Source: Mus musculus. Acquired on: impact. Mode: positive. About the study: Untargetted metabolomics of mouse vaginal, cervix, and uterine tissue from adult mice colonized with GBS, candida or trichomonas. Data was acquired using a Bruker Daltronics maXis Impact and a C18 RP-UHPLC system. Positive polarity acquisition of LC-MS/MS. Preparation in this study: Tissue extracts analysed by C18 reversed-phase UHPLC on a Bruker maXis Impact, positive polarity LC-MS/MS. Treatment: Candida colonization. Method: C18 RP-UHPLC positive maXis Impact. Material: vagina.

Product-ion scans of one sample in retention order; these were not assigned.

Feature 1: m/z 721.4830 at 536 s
-----
184.0465|3
184.0715|62
185.0674|5
311.2954|4
339.3291|5
421.2062|4
686.9479|4
717.4679|3
718.1262|3
718.4025|4
718.5848|5
719.4446|7
719.5001|9
719.5772|4
721.4852|100
-----

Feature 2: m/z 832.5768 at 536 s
-----
86.0974|9
146.9801|51
147.9836|1
164.9901|4
184.0717|21
203.1764|2
267.2626|2
341.3018|4
469.2656|2
489.2327|4
548.3074|1
627.5283|12
628.5305|6
629.5420|3
649.5115|66
650.5162|30
651.5231|11
652.5280|3
653.4688|5
654.4762|2
773.5033|60
774.5079|29
775.5121|11
776.5206|3
777.4650|5
778.4624|2
830.5518|2
832.5766|100
-----

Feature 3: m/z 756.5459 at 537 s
-----
86.0962|2
146.9800|19
184.0712|100
185.0741|3
551.4991|7
552.5021|3
573.4814|8
574.4824|3
697.4736|10
698.4741|5
756.5467|15
-----

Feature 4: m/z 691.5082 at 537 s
-----
99.0799|2
117.0921|2
175.1295|3
184.0697|5
311.2917|19
313.1978|2
353.2227|5
354.2274|2
371.2345|1
389.2476|3
409.2552|3
410.2574|2
447.2944|4
505.3388|2
563.3713|2
564.3730|2
688.4713|6
688.7781|4
689.1094|5
689.3934|2
689.4942|11
691.5070|100
-----

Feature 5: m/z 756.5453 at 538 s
-----
146.9803|12
184.0712|100
185.0750|4
551.4984|4
573.4815|5
574.4866|2
697.4721|6
698.4775|3
756.5450|10
-----

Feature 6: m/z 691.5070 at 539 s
-----
117.0898|5
184.0710|8
311.2933|25
331.2058|4
353.2314|4
389.2466|3
409.2599|3
447.2906|3
505.3208|5
561.3510|4
563.3733|4
621.4225|3
688.4351|2
688.4816|6
688.7892|10
689.1107|6
689.4933|20
689.7805|4
691.5051|100
-----

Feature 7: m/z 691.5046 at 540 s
-----
117.0887|3
184.0691|5
311.2928|29
389.2533|4
409.2473|3
447.2902|3
505.3353|4
563.3729|5
621.4194|3
679.4523|3
688.4811|12
688.7881|3
689.1106|5
689.4899|31
691.5081|100
-----

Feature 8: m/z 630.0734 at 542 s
-----
226.9437|4
255.2248|3
283.2579|7
337.1042|3
356.0633|3
630.0765|100
-----

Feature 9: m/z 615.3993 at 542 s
-----
264.2663|6
612.7260|4
615.3996|100
-----

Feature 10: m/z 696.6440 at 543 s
-----
311.2897|100
312.2944|29
313.2948|3
514.4586|3
638.4523|2
693.4474|20
693.7795|22
694.1221|19
694.4517|7
694.7890|4
696.6449|37
-----

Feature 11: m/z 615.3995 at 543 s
-----
264.2632|8
320.2883|10
615.3994|100
-----

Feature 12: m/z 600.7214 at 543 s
-----
598.3922|41
598.8974|38
600.7257|100
-----

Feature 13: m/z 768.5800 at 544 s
-----
86.0960|4
146.9809|16
184.0710|100
185.0733|7
478.3231|3
551.4989|3
561.5179|4
573.4765|6
577.5060|3
599.5006|4
697.4716|3
707.4895|12
708.4897|6
709.5000|5
723.4813|6
756.5422|8
757.5553|3
760.5737|2
765.0074|2
765.5041|2
766.5589|10
768.5817|7
-----

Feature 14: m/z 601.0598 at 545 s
-----
598.3932|23
598.8965|15
599.3885|7
601.0585|100
-----

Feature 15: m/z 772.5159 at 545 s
-----
86.0962|3
146.9802|9
184.0706|100
185.0740|5
599.4971|4
697.4745|3
723.4879|3
756.5435|9
757.5521|3
769.4677|4
770.4736|3
770.6042|2
772.5190|19
-----

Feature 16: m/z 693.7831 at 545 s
-----
146.9809|2
184.0697|6
311.2173|2
311.2902|100
312.2939|21
514.4575|3
638.4435|4
691.4503|3
691.4958|4
693.7808|28
-----

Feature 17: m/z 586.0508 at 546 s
-----
451.2448|7
554.3679|7
558.0102|5
586.0484|100
-----

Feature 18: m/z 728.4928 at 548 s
-----
124.9997|2
184.0706|56
311.2943|1
337.2687|3
339.2903|2
392.2868|2
447.2844|2
505.3323|2
585.4789|2
725.4373|2
728.4893|100
-----

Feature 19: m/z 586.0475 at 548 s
-----
583.3897|4
586.0469|100
-----

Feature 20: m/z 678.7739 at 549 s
-----
124.9993|4
184.0712|100
185.0750|8
676.4120|6
678.7742|64
-----

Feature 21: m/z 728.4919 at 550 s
-----
184.0712|33
312.3072|1
339.2864|2
339.3234|1
341.3007|1
389.2488|1
585.4771|1
725.1234|1
725.4540|1
728.4902|100
-----

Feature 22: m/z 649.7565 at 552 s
-----
184.0703|9
330.8849|5
490.8125|4
646.4623|5
649.7537|100
-----

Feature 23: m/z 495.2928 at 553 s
-----
158.9600|1
492.5467|1
495.2930|100
-----

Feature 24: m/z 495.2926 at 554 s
-----
90.9754|3
158.9588|2
184.0668|1
226.9464|2
342.8434|1
362.1898|1
400.8387|1
492.5438|2
495.2926|100
-----

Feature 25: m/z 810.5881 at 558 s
-----
86.0955|3
146.9793|13
184.0702|100
185.0737|6
603.5274|3
625.5069|6
626.5142|2
627.5231|2
749.4959|6
750.5037|3
782.5572|3
808.5718|10
810.5872|10
-----

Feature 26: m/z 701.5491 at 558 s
-----
124.9978|3
184.0703|100
185.0731|5
311.2895|4
312.2909|3
698.1141|11
698.4509|17
698.7833|11
699.1213|6
699.4568|2
-----

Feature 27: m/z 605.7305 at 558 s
-----
184.0706|15
586.5749|4
602.4577|8
605.7264|100
-----

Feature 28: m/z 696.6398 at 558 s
-----
184.0702|54
311.2316|2
311.2891|100
312.2514|2
312.2922|26
638.4463|2
693.4467|3
693.7633|2
694.5275|2
696.6411|26
-----

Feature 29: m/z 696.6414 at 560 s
-----
146.9770|2
184.0696|51
311.2243|3
311.2898|100
312.2940|26
313.2990|4
514.4460|2
693.4591|3
693.5139|2
694.5221|2
696.6402|29
-----

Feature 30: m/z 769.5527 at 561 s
-----
86.0952|4
124.9956|3
146.9796|40
164.9873|4
184.0700|100
185.0716|4
226.9480|4
551.4926|2
563.5303|3
573.4764|4
574.4783|2
577.5095|3
578.5273|2
599.4918|5
600.4975|3
697.4629|7
707.4870|5
708.4897|4
709.5005|14
710.5066|4
723.4828|8
724.4861|4
756.5372|9
757.5383|5
758.5527|3
765.9926|2
766.4909|2
766.5660|5
767.5582|2
-----

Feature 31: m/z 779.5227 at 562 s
-----
86.0956|9
146.9790|100
164.9887|6
184.0695|14
239.2320|2
265.2455|2
441.2310|3
467.2476|5
577.5090|38
578.5123|12
579.5148|2
599.4917|58
600.4944|17
601.5012|3
723.4808|63
724.4867|19
725.4877|4
776.1634|3
776.5018|4
776.8345|2
779.5206|9
-----

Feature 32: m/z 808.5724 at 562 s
-----
86.0955|3
146.9789|20
184.0697|100
185.0733|5
599.4883|2
603.5238|4
625.5066|10
626.5111|4
749.4977|10
750.5015|5
782.5532|4
808.5698|14
-----

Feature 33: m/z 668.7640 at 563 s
-----
226.9440|4
283.2578|25
284.2642|7
311.2885|37
312.2881|11
666.4060|6
666.7483|4
668.7657|100
-----

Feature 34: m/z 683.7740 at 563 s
-----
311.2803|5
311.3052|5
398.3540|8
680.4980|17
681.5000|8
681.5492|5
683.7756|100
-----

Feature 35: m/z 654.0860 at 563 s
-----
184.0692|4
651.4129|4
651.7377|6
652.0776|7
652.3998|4
654.0900|100
-----

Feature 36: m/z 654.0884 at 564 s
-----
184.0693|6
226.9452|4
654.0880|100
-----

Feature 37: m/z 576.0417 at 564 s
-----
573.4800|9
574.4783|7
576.0405|100
-----

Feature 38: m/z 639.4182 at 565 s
-----
283.2592|12
284.2606|8
311.2885|5
390.8481|8
636.7225|9
639.4131|100
-----

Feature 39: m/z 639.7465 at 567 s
-----
255.2332|5
283.2591|11
390.8480|5
636.7171|4
639.7476|100
-----

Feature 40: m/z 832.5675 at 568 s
-----
86.0957|13
146.9787|71
184.0692|63
207.9961|4
341.2995|8
489.2281|5
506.3451|4
627.5267|17
628.5273|8
649.5054|58
650.5074|30
651.5175|15
652.5114|7
689.4843|4
749.5076|5
773.4960|50
774.5006|28
774.5652|9
775.5071|16
776.5178|7
779.4703|3
782.5556|8
808.5656|4
829.5139|3
829.5457|4
830.5539|100
830.9444|4
831.0573|98
832.5672|84
-----
